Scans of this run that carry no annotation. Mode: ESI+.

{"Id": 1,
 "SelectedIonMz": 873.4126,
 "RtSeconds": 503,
 "data": [[871.0349,100],[870.0359,84],[869.0318,76],[869.0756,66],[871.1195,63],[436.0843,58],[246.0390,54],[472.9991,52],[385.0811,47],[192.0064,43],[423.0603,42],[457.0203,41],[553.0557,41],[242.0226,40],[418.1003,34],[277.9964,32],[279.9794,32],[571.9392,32],[515.1339,31],[563.4089,31],[195.0307,30],[248.0485,29]]}

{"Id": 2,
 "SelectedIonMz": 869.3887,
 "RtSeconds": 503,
 "data": [[246.0391,100],[137.9861,69],[277.9955,64],[457.0222,59],[385.0874,58],[248.0193,57],[423.0512,50],[450.0130,49],[247.0524,49],[249.0196,48],[248.0510,44],[151.9931,43],[553.0490,43],[437.0866,41],[417.0394,40],[488.9853,38],[729.9976,38],[371.1013,37],[264.0341,36],[140.0099,35],[220.0224,35],[422.0115,34]]}

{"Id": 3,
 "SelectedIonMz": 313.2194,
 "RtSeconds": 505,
 "data": [[252.2477,100],[311.1298,96],[143.0224,91],[157.1262,83],[181.1643,81],[162.9776,80],[287.2632,77],[246.1365,75],[213.1869,73],[311.3097,72],[140.1100,68],[153.1246,65],[210.1997,64],[238.0853,64],[280.1194,64],[121.0983,63],[278.0986,63],[139.1344,61],[161.0935,60],[139.0383,59],[196.9653,59],[228.2103,59]]}

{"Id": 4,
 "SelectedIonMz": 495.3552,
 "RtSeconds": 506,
 "data": [[493.3093,100],[413.1982,59],[158.9720,57],[469.2415,55],[226.9527,54],[363.2199,54],[428.9595,52],[168.0710,51],[288.9196,50],[493.3402,50],[248.1444,49],[301.2506,49],[386.7005,48],[349.0552,46],[426.1581,46],[441.2383,46],[173.1353,45],[493.4286,45],[436.1547,44],[463.2448,44],[267.2127,42],[322.2495,42]]}

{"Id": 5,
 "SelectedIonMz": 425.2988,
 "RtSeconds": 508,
 "data": [[355.2244,100],[278.1097,49],[423.2900,44],[162.0617,41],[146.9809,37],[178.0689,36],[175.1064,32],[179.0721,32],[185.0472,30],[243.1053,30],[287.2119,30],[227.2041,30],[248.1356,30],[407.3693,30],[109.1060,29],[147.1195,29],[367.2274,29],[343.3282,28],[357.2407,28],[214.1286,27],[305.1157,27],[139.0637,27]]}

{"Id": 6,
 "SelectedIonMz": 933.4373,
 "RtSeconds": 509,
 "data": [[505.1631,100],[483.2284,50],[473.1714,34],[506.1764,33],[507.1538,23],[200.1161,12],[408.2312,12],[507.1927,12],[701.5529,11],[441.2076,11],[931.3989,11],[188.1184,11],[183.0882,11],[163.1098,10],[486.2606,10],[931.1860,10],[237.0704,10],[439.1722,10],[262.1508,9],[664.2289,9],[329.1682,9],[747.2640,9]]}

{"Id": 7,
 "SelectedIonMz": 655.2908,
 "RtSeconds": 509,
 "data": [[321.2396,100],[355.2279,22],[322.2441,22],[577.2469,21],[468.2168,19],[552.2787,18],[653.3275,18],[551.2604,18],[576.2989,18],[158.9670,16],[638.2818,16],[506.2175,16],[637.2621,15],[478.2236,15],[568.2651,13],[578.2386,12],[569.2652,12],[288.7995,10],[454.2103,10],[419.2158,9],[325.2063,9],[495.2021,9]]}

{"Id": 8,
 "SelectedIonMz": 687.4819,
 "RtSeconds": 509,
 "data": [[355.2270,100],[356.2313,21],[354.2762,14],[685.4169,10],[357.2261,9],[541.2137,7],[615.2739,7],[466.5435,7],[244.1089,6],[355.2832,6],[684.4257,6],[671.2747,6],[643.2350,6],[128.0490,6],[182.0989,6],[221.1906,5],[405.2261,5],[434.2167,5],[302.2148,5],[278.0940,5],[411.2636,5],[507.7431,5]]}

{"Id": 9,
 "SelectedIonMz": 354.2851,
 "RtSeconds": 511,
 "data": [[105.0667,100],[196.1205,97],[151.1104,91],[287.2130,91],[304.2696,88],[144.1015,85],[232.1754,85],[307.3241,83],[217.0889,80],[153.1691,77],[143.1311,74],[267.1611,69],[333.9721,69],[352.1961,69],[122.0982,68],[280.2670,66],[325.2031,66],[352.2405,66],[218.8685,63],[295.3242,63],[332.2184,63],[229.0349,62]]}

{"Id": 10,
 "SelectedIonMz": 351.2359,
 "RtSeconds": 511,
 "data": [[349.1809,100],[324.1420,60],[149.1311,57],[309.2487,57],[309.2175,54],[225.1734,53],[137.1309,52],[147.0611,52],[335.2932,51],[205.0802,50],[308.2629,47],[311.1628,47],[319.2536,47],[206.1985,46],[337.1390,44],[349.2954,44],[144.1039,43],[221.2264,42],[320.1464,41],[325.2031,41],[239.2368,40],[250.7338,40]]}

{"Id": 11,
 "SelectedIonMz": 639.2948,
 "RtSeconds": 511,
 "data": [[637.3079,100],[581.2458,47],[337.0258,38],[451.2064,36],[539.2514,33],[561.2609,32],[561.2311,29],[562.2526,27],[565.2403,27],[369.2082,25],[375.2335,23],[563.2615,22],[538.2587,22],[566.2433,21],[283.2551,20],[452.2091,20],[466.2228,20],[393.0860,20],[525.1819,19],[506.2386,18],[308.2594,18],[548.2359,18]]}

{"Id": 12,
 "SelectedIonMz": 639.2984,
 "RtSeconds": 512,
 "data": [[561.2456,100],[539.2559,71],[637.3182,71],[451.2032,64],[621.2714,57],[565.2449,57],[568.2622,57],[538.2541,55],[521.2650,51],[589.2382,50],[493.2571,45],[567.2567,45],[465.2197,43],[466.2242,43],[469.1075,43],[417.2116,42],[460.2096,42],[319.1287,40],[563.2618,37],[475.2031,37],[551.2612,37],[566.2479,36]]}

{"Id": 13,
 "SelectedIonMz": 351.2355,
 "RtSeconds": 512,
 "data": [[349.1774,100],[343.2294,20],[143.1021,18],[109.1021,16],[171.1359,16],[209.0447,16],[349.1398,15],[127.0828,15],[267.1314,14],[217.1615,14],[116.0673,13],[145.0725,13],[190.1018,13],[113.9339,13],[280.2644,13],[348.3397,13],[149.1284,13],[218.1682,13],[309.2762,13],[313.2106,13],[317.2160,13],[326.2079,13]]}

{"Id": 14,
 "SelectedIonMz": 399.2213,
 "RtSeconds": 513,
 "data": [[209.1281,100],[142.0832,98],[139.0430,90],[271.0868,88],[255.2266,86],[397.0460,83],[397.2533,83],[219.0683,80],[283.2549,80],[318.1166,80],[335.2125,78],[147.0730,76],[248.1506,75],[327.2003,75],[287.1957,73],[169.0266,71],[333.1904,71],[340.2212,71],[357.1523,71],[362.1476,71],[321.2413,68],[354.3007,68]]}

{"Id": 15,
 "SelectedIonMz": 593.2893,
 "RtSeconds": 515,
 "data": [[460.2303,100],[533.2508,88],[534.2615,62],[560.2704,55],[431.1913,40],[505.2188,38],[590.3956,37],[165.1282,32],[546.2545,30],[547.2291,29],[408.2189,28],[216.9826,27],[215.0849,27],[548.2534,27],[263.1287,26],[455.3824,26],[463.7200,26],[506.3540,26],[338.1143,26],[445.1887,25],[476.8263,25],[520.2197,25]]}

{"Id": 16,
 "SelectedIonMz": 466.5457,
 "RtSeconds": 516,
 "data": [[398.2758,100],[224.1057,93],[441.3470,79],[427.3335,76],[179.1045,73],[242.2742,73],[381.7520,73],[116.9822,72],[187.9602,72],[425.2920,72],[265.1387,69],[379.1521,69],[419.2091,69],[183.0262,67],[375.0647,67],[447.3438,67],[448.2405,67],[117.0532,64],[255.1344,64],[369.2580,64],[422.2206,64],[431.1874,64]]}

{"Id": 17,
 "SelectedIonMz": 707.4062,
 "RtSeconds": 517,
 "data": [[407.2122,100],[457.1872,66],[409.2122,34],[458.1924,27],[408.2113,21],[323.1589,20],[242.1516,18],[240.0725,15],[394.2022,14],[321.1505,13],[379.1753,13],[296.1332,13],[205.0970,13],[131.0948,12],[305.1686,12],[395.2055,12],[441.2174,12],[204.1408,12],[675.4532,12],[122.1044,11],[260.9249,11],[264.1516,11]]}

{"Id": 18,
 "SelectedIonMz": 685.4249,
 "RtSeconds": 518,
 "data": [[385.2314,100],[246.1283,46],[263.1591,39],[386.2324,37],[264.1417,24],[220.1196,14],[278.1033,14],[683.4751,14],[683.2990,11],[265.1640,10],[683.4308,10],[419.2056,9],[352.2894,9],[373.2822,9],[182.9162,8],[387.2464,8],[563.2566,8],[219.0952,8],[213.1320,8],[244.1116,8],[563.2895,8],[603.2961,8]]}

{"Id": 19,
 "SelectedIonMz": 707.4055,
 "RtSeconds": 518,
 "data": [[407.2136,100],[408.2170,36],[409.2139,33],[457.1943,31],[704.4073,23],[270.1777,21],[458.1940,19],[243.1528,19],[323.1602,17],[284.2000,17],[459.1859,17],[381.2495,15],[351.2932,14],[394.2021,14],[249.1558,13],[289.1752,13],[460.1847,13],[394.2330,13],[227.1360,12],[272.1134,12],[279.1351,12],[359.1785,12]]}

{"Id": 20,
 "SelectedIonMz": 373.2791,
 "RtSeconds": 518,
 "data": [[371.1672,100],[138.0386,83],[165.9835,71],[275.0783,70],[325.2110,70],[154.0691,67],[267.2683,67],[311.8957,66],[174.1422,64],[205.0289,63],[105.0735,61],[352.2260,61],[334.2957,60],[371.2079,60],[208.7776,59],[305.2976,57],[109.1023,56],[219.1423,54],[104.9920,53],[371.2782,53],[161.1317,51],[287.1692,51]]}

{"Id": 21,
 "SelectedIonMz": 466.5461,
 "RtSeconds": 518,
 "data": [[446.2595,100],[242.2807,98],[434.2131,97],[123.0914,92],[382.2502,87],[114.9881,84],[385.2041,81],[306.9823,79],[450.3538,79],[171.0165,78],[172.0692,76],[196.1233,76],[404.6781,75],[158.9722,73],[213.0188,73],[354.1702,73],[135.1138,71],[294.1595,71],[378.8621,71],[321.2401,70],[427.3464,70],[458.6539,70]]}

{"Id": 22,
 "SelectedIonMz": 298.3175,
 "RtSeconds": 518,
 "data": [[257.2473,100],[228.2313,93],[229.2320,67],[144.1421,48],[265.1812,45],[249.1423,42],[275.1839,41],[172.1762,37],[112.1163,36],[189.1597,36],[266.7547,36],[130.1287,35],[227.1540,35],[222.2366,34],[260.2669,34],[276.2509,34],[165.1603,33],[237.1503,33],[258.2621,33],[151.1544,33],[125.1315,30],[153.1519,30]]}

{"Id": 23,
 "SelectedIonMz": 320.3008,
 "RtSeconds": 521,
 "data": [[318.2379,100],[158.1632,67],[226.1359,66],[208.1057,62],[235.1389,60],[131.0837,58],[167.1030,56],[237.0862,56],[238.2124,53],[318.2097,53],[99.0844,52],[247.1056,52],[291.2496,52],[236.8504,51],[288.6852,51],[157.0717,50],[315.1791,48],[160.1358,47],[282.1849,47],[285.1536,47],[316.1881,47],[136.0823,45]]}

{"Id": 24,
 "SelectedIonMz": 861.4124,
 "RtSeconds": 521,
 "data": [[411.2189,100],[859.5571,96],[126.9766,65],[121.0649,62],[364.2716,62],[385.2435,62],[395.0080,62],[417.2003,60],[190.0749,57],[327.9284,57],[409.2215,57],[441.3072,57],[473.1567,57],[717.4142,57],[258.1003,56],[478.1664,56],[637.2482,56],[320.8683,55],[466.5388,55],[795.5413,55],[816.6601,55],[857.5223,55]]}

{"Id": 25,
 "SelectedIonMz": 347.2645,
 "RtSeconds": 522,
 "data": [[345.2357,100],[163.0716,89],[166.1011,86],[126.9752,75],[251.2787,75],[123.1155,72],[243.2105,69],[308.0250,69],[145.1012,68],[171.1229,68],[305.0712,68],[288.1608,67],[345.1519,67],[134.1096,65],[205.1711,65],[261.2303,64],[303.2393,64],[326.1421,64],[95.0855,63],[278.1451,58],[109.0980,57],[307.2468,57]]}

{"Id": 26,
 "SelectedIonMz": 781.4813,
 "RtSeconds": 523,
 "data": [[385.2276,100],[278.1054,86],[263.1575,66],[264.1451,48],[246.1264,43],[138.0360,39],[779.4860,38],[381.2646,36],[417.2030,35],[381.2332,30],[119.0852,28],[205.1682,28],[307.2643,28],[145.1028,28],[359.2307,28],[778.4152,27],[633.7511,27],[184.1152,26],[388.2238,26],[455.2905,24],[247.1385,24],[179.0885,24]]}

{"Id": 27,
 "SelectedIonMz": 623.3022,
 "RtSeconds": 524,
 "data": [[531.2341,100],[559.2350,91],[551.2612,89],[550.2520,69],[605.2748,62],[477.2250,44],[549.2515,42],[533.2513,42],[606.2798,41],[577.2545,41],[516.2415,38],[552.2607,34],[486.2299,33],[475.2142,32],[503.2483,32],[485.2284,30],[532.2428,30],[560.2271,29],[515.2491,28],[457.2395,26],[504.2461,26],[522.2523,24]]}

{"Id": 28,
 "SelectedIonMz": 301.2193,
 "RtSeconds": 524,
 "data": [[258.2508,100],[257.2470,29],[259.2520,26],[276.2610,21],[240.2415,18],[299.3078,13],[191.1730,8],[298.3169,7],[187.1750,7],[181.1551,6],[222.2379,6],[142.1662,6],[124.1241,6],[133.0977,6],[239.2383,6],[241.2401,6],[123.1155,6],[299.2683,6],[103.0904,6],[274.0295,6],[132.1126,5],[149.1308,5]]}

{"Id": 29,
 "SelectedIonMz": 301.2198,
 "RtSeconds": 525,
 "data": [[258.2512,100],[257.2480,62],[240.2393,28],[259.2549,24],[276.2594,19],[133.1091,9],[145.1245,9],[239.2382,9],[275.2543,7],[146.1286,6],[138.1388,6],[191.1785,6],[118.0972,6],[165.1654,6],[96.0852,5],[198.1199,5],[62.9721,5],[137.1399,5],[247.7244,5],[103.0742,4],[157.1211,4],[197.1327,4]]}

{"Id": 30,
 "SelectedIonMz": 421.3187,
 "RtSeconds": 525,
 "data": [[313.2049,100],[331.2106,90],[419.2957,89],[295.1958,60],[296.1986,50],[336.2329,48],[348.6685,37],[400.7727,35],[151.1540,34],[145.1251,32],[274.2171,32],[206.0923,32],[149.0239,30],[314.2675,30],[193.2166,30],[353.2708,30],[125.0634,29],[400.3148,29],[259.1954,29],[217.1965,28],[349.2297,28],[198.1339,27]]}

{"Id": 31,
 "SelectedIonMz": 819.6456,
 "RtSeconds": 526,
 "data": [[421.3072,100],[422.3093,39],[439.3185,13],[466.5332,6],[423.3114,5],[440.3153,3],[817.4630,3],[419.3043,2],[301.2227,2]]}

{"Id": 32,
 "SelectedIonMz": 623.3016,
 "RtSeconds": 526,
 "data": [[531.2370,100],[550.2601,86],[551.2745,82],[559.2383,80],[477.2198,71],[533.2443,69],[605.2738,62],[515.2374,57],[487.2169,51],[503.2350,46],[621.4655,46],[368.2321,45],[485.2291,44],[486.2496,43],[549.2482,42],[560.2398,42],[621.4069,42],[478.2253,41],[620.4340,40],[621.5079,37],[577.2411,36],[211.0542,36]]}

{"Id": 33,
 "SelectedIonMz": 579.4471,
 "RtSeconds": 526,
 "data": [[301.2113,100],[302.2161,19],[307.1858,7],[577.3851,5],[577.2882,4],[165.0540,4],[303.2165,4],[181.0773,3],[227.1775,3],[208.9209,3],[340.9956,3],[514.2138,3],[270.1179,3],[334.1204,3],[402.8743,3],[120.0531,3],[319.2280,3],[323.2035,3],[263.7732,3],[410.2511,3],[239.1408,3],[249.1417,3]]}

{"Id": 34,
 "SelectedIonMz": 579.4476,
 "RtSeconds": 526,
 "data": [[301.2100,100],[302.2165,17],[577.3922,8],[303.2207,7],[307.1861,6],[265.1385,6],[181.0849,5],[309.1991,5],[347.2658,5],[577.3426,5],[179.1177,5],[322.2672,5],[323.2000,5],[531.1756,4],[124.0244,4],[342.2606,4],[315.2064,4],[170.1068,4],[244.0745,4],[336.0615,4],[229.1308,4],[569.4749,4]]}

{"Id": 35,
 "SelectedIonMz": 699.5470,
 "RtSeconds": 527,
 "data": [[301.2108,100],[302.2123,21],[421.3044,9],[422.3245,5],[303.2121,5],[697.3366,4],[479.2272,4],[490.3662,4],[653.4016,3],[413.2182,3],[449.1960,3],[567.2599,3],[697.4316,3],[305.2274,3],[574.3276,3],[637.3467,3],[323.1571,3],[346.0842,3],[235.1413,3],[507.3121,3],[626.3552,3],[138.0377,3]]}

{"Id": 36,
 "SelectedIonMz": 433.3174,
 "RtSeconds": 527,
 "data": [[371.1755,100],[354.1875,84],[431.3134,72],[314.1724,69],[363.6732,65],[127.9409,64],[347.1435,64],[385.2385,62],[195.1072,60],[310.2109,58],[431.2763,58],[220.0898,57],[430.3098,57],[213.0909,55],[126.0018,53],[127.0760,53],[185.0070,53],[234.1174,52],[288.1370,52],[387.3186,52],[311.3026,51],[364.2591,51]]}

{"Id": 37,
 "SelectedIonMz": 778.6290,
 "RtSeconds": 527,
 "data": [[380.2918,100],[381.2960,30],[421.3081,13],[527.3182,13],[402.2958,9],[419.1884,7],[423.3165,7],[302.2284,7],[437.1813,6],[518.3029,6],[138.0401,6],[382.2979,6],[287.2259,6],[776.3441,6],[575.3293,6],[593.1932,5],[107.0916,5],[235.1382,5],[775.3979,5],[135.1043,5],[430.3406,5],[181.0506,5]]}

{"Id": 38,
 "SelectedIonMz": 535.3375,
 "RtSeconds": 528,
 "data": [[517.3099,100],[279.2278,100],[383.2561,93],[533.3837,52],[157.0459,40],[533.3409,38],[518.3175,36],[515.2480,35],[193.0868,33],[357.2793,31],[384.2578,30],[379.1700,29],[254.0755,28],[273.1828,25],[358.2793,24],[519.3142,22],[533.2482,22],[295.2005,20],[385.2587,19],[495.3154,19],[280.2321,17],[223.0555,17]]}

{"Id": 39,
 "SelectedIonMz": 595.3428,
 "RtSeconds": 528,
 "data": [[301.2127,100],[537.2785,29],[331.2198,21],[302.2129,19],[567.2968,18],[340.2305,12],[577.3113,12],[295.1989,11],[593.4131,11],[509.2648,10],[315.2230,9],[538.2977,9],[552.4229,9],[550.2968,9],[421.1921,8],[493.2636,8],[313.2042,8],[593.2491,8],[551.4290,8],[593.3065,7],[320.2277,7],[592.3914,7]]}

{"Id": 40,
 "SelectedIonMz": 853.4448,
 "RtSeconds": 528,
 "data": [[248.1482,100],[301.2098,62],[419.2188,54],[278.1020,46],[417.2026,38],[249.1461,35],[418.2027,33],[295.1318,28],[261.1401,21],[280.0992,20],[401.2100,19],[314.2097,19],[435.2093,18],[442.2529,17],[851.5034,17],[293.1217,16],[296.1180,15],[402.2108,15],[279.1001,15],[220.1136,14],[387.2418,14],[421.2316,14]]}

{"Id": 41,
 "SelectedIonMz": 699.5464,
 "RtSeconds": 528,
 "data": [[301.2107,100],[697.4308,27],[302.2133,18],[245.1293,14],[367.1964,12],[699.5401,12],[637.3569,11],[371.2216,10],[696.5947,10],[653.3932,10],[563.2963,9],[597.4260,9],[344.1809,8],[389.2317,8],[696.4284,8],[110.1143,8],[382.2922,8],[469.2361,8],[232.9865,8],[277.0644,8],[421.3072,8],[436.2002,8]]}

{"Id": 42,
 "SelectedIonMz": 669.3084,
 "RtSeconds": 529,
 "data": [[667.3419,100],[651.2917,44],[568.2685,41],[577.2443,25],[467.2073,23],[667.4619,23],[578.2490,22],[505.2213,21],[468.1992,21],[506.2306,20],[523.2627,19],[625.4561,19],[415.2740,19],[596.2569,18],[551.2677,17],[213.1072,17],[423.2155,16],[666.4094,16],[357.2434,15],[495.2133,15],[503.2032,15],[652.2935,15]]}

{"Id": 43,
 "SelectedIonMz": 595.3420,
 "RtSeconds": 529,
 "data": [[301.2112,100],[567.3170,67],[593.2965,60],[537.2922,44],[295.1992,43],[551.4520,41],[539.2963,39],[568.2934,36],[536.3279,34],[538.2917,34],[480.2569,32],[527.3174,31],[313.2021,31],[593.2652,31],[121.1072,30],[508.2956,30],[422.2419,29],[296.2084,29],[421.2353,27],[593.4330,26],[393.0808,26],[446.2743,26]]}

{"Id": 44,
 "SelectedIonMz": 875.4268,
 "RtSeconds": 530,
 "data": [[457.1953,100],[459.2121,82],[441.1991,50],[458.2005,46],[439.1875,44],[423.1801,35],[460.2151,34],[442.2014,19],[492.2086,16],[442.2573,16],[421.1675,15],[394.2048,15],[397.2213,14],[462.2098,14],[409.2265,13],[407.2154,13],[873.5737,13],[395.2046,13],[461.2089,13],[493.1982,13],[413.2275,12],[440.1901,12]]}

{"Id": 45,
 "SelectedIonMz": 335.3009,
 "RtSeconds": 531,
 "data": [[333.2781,100],[263.2071,28],[123.1203,26],[222.1549,21],[193.1179,20],[205.1931,19],[221.1572,17],[149.1338,16],[173.1303,16],[276.2216,16],[259.0588,15],[169.1177,15],[316.2609,15],[237.1861,15],[135.1216,14],[235.2002,14],[163.1217,13],[315.2712,13],[294.2490,13],[305.7502,13],[250.1203,13],[333.1664,13]]}

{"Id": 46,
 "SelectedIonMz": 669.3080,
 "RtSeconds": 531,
 "data": [[568.2704,100],[506.2230,70],[505.2230,61],[667.4117,57],[567.2451,44],[549.2207,43],[651.2747,40],[569.2711,35],[507.2229,35],[494.2105,33],[423.2167,32],[424.2392,32],[539.2808,32],[477.1799,31],[409.1977,30],[667.3191,30],[451.2331,28],[551.2689,28],[579.2596,28],[595.2587,28],[549.2650,27],[576.2736,27]]}

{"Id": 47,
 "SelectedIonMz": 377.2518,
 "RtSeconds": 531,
 "data": [[335.2915,100],[336.2991,49],[375.2978,30],[375.2649,27],[233.2060,22],[331.2877,21],[335.3629,19],[135.0008,18],[306.0564,18],[157.1087,18],[310.2646,17],[375.1400,17],[295.2185,17],[156.0711,17],[233.1209,17],[291.0394,17],[344.1858,17],[146.9890,16],[318.2738,16],[344.2486,16],[193.1372,16],[294.1190,16]]}

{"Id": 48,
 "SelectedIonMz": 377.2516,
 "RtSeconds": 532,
 "data": [[335.2900,100],[375.2953,56],[234.0507,28],[276.7237,27],[332.2217,27],[336.2224,27],[172.1296,26],[121.1150,25],[249.1538,25],[229.2244,25],[343.2002,25],[375.2341,24],[304.2762,24],[329.2550,24],[200.1499,23],[203.1530,23],[155.0881,22],[348.2717,22],[97.9902,22],[123.1023,22],[185.1398,21],[199.1632,21]]}

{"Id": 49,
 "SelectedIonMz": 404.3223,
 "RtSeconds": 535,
 "data": [[402.3513,100],[283.2661,70],[249.1542,55],[339.2206,53],[174.1391,47],[317.0846,47],[211.1408,45],[163.0765,44],[252.2380,43],[292.2000,43],[147.1216,42],[261.1432,42],[203.1498,42],[387.2401,42],[282.3210,41],[159.1148,40],[361.3273,40],[385.2002,39],[401.3395,39],[123.1198,38],[346.3040,38],[156.0953,37]]}

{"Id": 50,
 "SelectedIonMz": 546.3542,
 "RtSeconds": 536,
 "data": [[486.3163,100],[487.3215,31],[344.2183,22],[505.3260,18],[174.0910,17],[529.4927,14],[530.5082,13],[448.2147,11],[503.2439,11],[268.3159,11],[478.2606,11],[463.2100,11],[173.1482,10],[341.3078,10],[506.3264,10],[544.2659,10],[214.1725,9],[477.2591,9],[525.2299,9],[112.0875,9],[486.4003,9],[125.0567,9]]}

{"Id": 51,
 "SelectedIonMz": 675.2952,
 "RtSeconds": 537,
 "data": [[601.2492,100],[629.2407,63],[602.2401,55],[673.4589,45],[630.2545,41],[673.3602,39],[657.2673,33],[573.1967,33],[393.3005,29],[513.2926,29],[540.1954,28],[587.3414,27],[331.1895,27],[603.2659,27],[545.3010,26],[164.1178,25],[604.2704,24],[351.2897,24],[95.0857,23],[287.1592,23],[188.0560,22],[206.0957,22]]}

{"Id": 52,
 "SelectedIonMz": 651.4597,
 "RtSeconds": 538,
 "data": [[561.2482,100],[589.2397,58],[635.2947,39],[562.2549,33],[335.1423,27],[649.4312,22],[549.3368,21],[487.2083,20],[648.4553,20],[475.2748,20],[267.1123,19],[211.0586,18],[335.2604,18],[636.2783,18],[357.1981,17],[138.0258,17],[275.1278,17],[253.1000,17],[551.2733,17],[475.2130,17],[563.2565,17],[263.1322,16]]}

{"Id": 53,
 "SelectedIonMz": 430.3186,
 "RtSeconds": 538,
 "data": [[427.3460,100],[317.1650,87],[428.2896,63],[139.0479,50],[363.3006,48],[138.0340,46],[420.7305,45],[364.1385,44],[427.7080,43],[177.1082,41],[193.8121,40],[275.2268,40],[288.1106,40],[305.2351,38],[357.6645,38],[142.0313,37],[421.7431,37],[369.2892,37],[189.1351,36],[248.0727,36],[257.1088,36],[428.3626,36]]}

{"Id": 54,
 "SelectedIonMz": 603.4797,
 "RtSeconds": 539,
 "data": [[339.2212,100],[533.2498,85],[321.2129,77],[357.2386,39],[340.2214,34],[519.2484,33],[535.2844,33],[207.1080,26],[487.2447,26],[297.1208,24],[291.1103,23],[494.1147,23],[535.2516,23],[165.0876,22],[566.4277,22],[116.0504,20],[193.1618,20],[472.1039,20],[242.1643,20],[235.0835,19],[573.1758,19],[239.0752,19]]}

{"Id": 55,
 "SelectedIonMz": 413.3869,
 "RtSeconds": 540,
 "data": [[138.0367,100],[411.3572,98],[385.2365,70],[247.1379,57],[165.0600,55],[348.6659,52],[141.0702,50],[263.1536,46],[105.0734,43],[184.1342,43],[193.1146,43],[121.0669,41],[125.0249,41],[285.2303,41],[184.1153,41],[180.0875,39],[186.1319,39],[370.3983,39],[97.0687,38],[163.0463,38],[164.0615,38],[185.0992,37]]}

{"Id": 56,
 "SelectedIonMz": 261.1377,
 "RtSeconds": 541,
 "data": [[259.0805,100],[168.9879,97],[164.0691,75],[190.1458,71],[212.1426,71],[227.1448,71],[109.1022,66],[135.0790,63],[224.0283,56],[139.0477,54],[225.1404,53],[259.1192,37]]}

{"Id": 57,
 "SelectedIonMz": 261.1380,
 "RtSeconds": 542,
 "data": [[259.1187,100],[177.0816,74],[259.0781,57],[135.0028,55],[199.1352,54],[141.0678,50],[195.0436,50],[241.0971,50],[160.1230,47],[245.1547,47],[251.1811,45],[130.0810,44],[222.1060,44],[217.1118,43],[259.2971,41],[217.1435,40],[258.2807,40],[172.1134,38],[206.9876,37],[235.0806,36]]}

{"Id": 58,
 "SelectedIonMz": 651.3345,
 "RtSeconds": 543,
 "data": [[589.2805,100],[561.2839,59],[590.2839,34],[562.2871,29],[591.2921,25],[601.2806,14],[563.2819,10],[592.3002,9],[602.2805,7],[633.3015,6],[473.2318,5],[545.2568,5],[573.2791,4],[461.2269,4],[474.2339,4],[574.2970,4],[634.3088,3],[489.2685,3],[473.1974,3],[517.2570,3],[559.2819,3],[515.2405,3]]}

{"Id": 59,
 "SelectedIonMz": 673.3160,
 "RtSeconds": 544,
 "data": [[611.2643,100],[612.2666,57],[613.2598,24],[166.1244,12],[544.3180,11],[215.9760,10],[539.2467,10],[614.2642,10],[540.2540,9],[175.0701,9],[473.2002,9],[511.2078,9],[341.1468,9],[547.3298,9],[207.0620,8],[353.1149,8],[531.2436,8],[613.0244,8],[671.4152,8],[252.1721,8],[271.0706,8],[396.1984,8]]}

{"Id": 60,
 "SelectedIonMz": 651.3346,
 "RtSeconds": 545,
 "data": [[589.2806,100],[561.2849,78],[590.2842,45],[591.2932,32],[562.2890,27],[601.2795,22],[592.2976,13],[602.2800,8],[461.2317,6],[563.2886,6],[633.3104,5],[487.2474,5],[575.2968,5],[473.2311,4],[564.2843,4],[517.2608,4],[474.2387,4],[533.2587,3],[477.2190,3],[490.2360,3],[574.2834,3],[593.3070,3]]}

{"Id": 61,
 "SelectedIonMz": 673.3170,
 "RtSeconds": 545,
 "data": [[611.2611,100],[612.2630,62],[613.2684,24],[316.2285,11],[538.2284,10],[583.2524,10],[280.1363,9],[671.4256,8],[526.7778,8],[316.2639,8],[146.1000,8],[189.1323,7],[540.3522,7],[524.9347,7],[540.2338,7],[458.3597,7],[565.2678,7],[253.2316,7],[265.1467,7],[191.1513,6],[288.9248,6],[312.2927,6]]}

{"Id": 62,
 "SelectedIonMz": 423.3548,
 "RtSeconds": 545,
 "data": [[421.2669,100],[421.2276,75],[309.1996,69],[161.1333,66],[175.1536,56],[301.2923,55],[407.4296,54],[307.6867,53],[229.1944,52],[406.7015,51],[163.0947,47],[245.2262,47],[145.1086,45],[351.6585,45],[349.2972,44],[407.3662,44],[420.1836,44],[217.2028,43],[280.8560,43],[214.1613,42],[187.1525,42],[283.2513,42]]}

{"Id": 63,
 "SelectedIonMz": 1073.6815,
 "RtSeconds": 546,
 "data": [[673.2980,100],[674.2997,64],[611.2590,31],[612.2704,9],[331.1784,8],[613.2364,8],[248.1470,7],[711.4523,7],[507.7524,7],[261.1277,7],[675.3013,7],[491.4072,7],[502.3516,7],[249.1171,7],[215.0706,7],[622.3843,7],[677.6064,7],[244.0656,6],[417.2160,6],[467.5671,6],[889.6029,6],[618.1580,6]]}

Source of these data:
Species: Cyanobacteria
MS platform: maXis
Study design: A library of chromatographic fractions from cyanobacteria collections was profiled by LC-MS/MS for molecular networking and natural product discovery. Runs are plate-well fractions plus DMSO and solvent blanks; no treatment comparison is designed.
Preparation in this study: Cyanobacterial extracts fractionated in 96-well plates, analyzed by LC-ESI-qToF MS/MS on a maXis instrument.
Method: LC-ESI-qToF MS/MS, maXis
Title: Cyanobacteria
